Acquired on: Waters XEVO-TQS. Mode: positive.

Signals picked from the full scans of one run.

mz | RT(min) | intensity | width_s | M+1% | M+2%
429.717 | 4.26 | 1.4e7 | 78 | - | -
330.534 | 4.26 | 1.4e7 | 34 | - | -
472.059 | 4.26 | 1.3e7 | 74 | - | -
330.597 | 4.26 | 1.3e7 | 18 | - | -
329.841 | 4.26 | 1.2e7 | 20 | - | -
471.870 | 4.26 | 1.2e7 | 56 | - | -
461.663 | 4.26 | 1.1e7 | 8 | - | -
430.347 | 4.30 | 2.2e7 | 197 | - | -
430.473 | 4.30 | 2.2e7 | 199 | - | -
430.662 | 4.30 | 1.5e7 | 68 | - | -
403.252 | 4.33 | 1.7e7 | 80 | - | -
403.567 | 4.33 | 1.3e7 | 44 | - | -
488.819 | 4.40 | 1.9e7 | 146 | - | -
374.707 | 4.40 | 1.1e7 | 12 | - | -
261.089 | 4.43 | 1.0e7 | 10 | - | -
408.356 | 4.46 | 1.9e7 | 92 | - | -
408.419 | 4.46 | 1.9e7 | 96 | - | -
407.978 | 4.46 | 1.8e7 | 90 | - | -
408.608 | 4.46 | 1.4e7 | 12 | - | -
408.293 | 4.50 | 2.1e7 | 98 | - | -
472.185 | 4.50 | 1.4e7 | 78 | - | -
430.536 | 4.53 | 2.3e7 | 197 | - | -
403.000 | 4.53 | 1.6e7 | 72 | - | -
472.500 | 4.53 | 1.6e7 | 64 | - | -
403.315 | 4.53 | 1.5e7 | 90 | - | -
471.996 | 4.53 | 1.4e7 | 78 | - | -
345.658 | 4.53 | 1.4e7 | 10 | - | -
429.906 | 4.56 | 2.0e7 | 96 | - | -
402.811 | 4.56 | 1.7e7 | 98 | - | -
402.874 | 4.56 | 1.6e7 | 90 | - | -
403.063 | 4.56 | 1.6e7 | 94 | - | -
403.189 | 4.56 | 1.6e7 | 90 | - | -
366.327 | 4.56 | 1.4e7 | 74 | - | -
402.937 | 4.60 | 1.5e7 | 90 | - | -
401.677 | 4.63 | 1.8e7 | 94 | - | -
389.641 | 4.63 | 1.6e7 | 86 | - | -
359.521 | 4.66 | 2.0e7 | 176 | - | -
408.104 | 4.66 | 1.9e7 | 90 | - | -
268.841 | 4.66 | 1.8e7 | 74 | - | -
366.138 | 4.66 | 1.4e7 | 18 | - | -
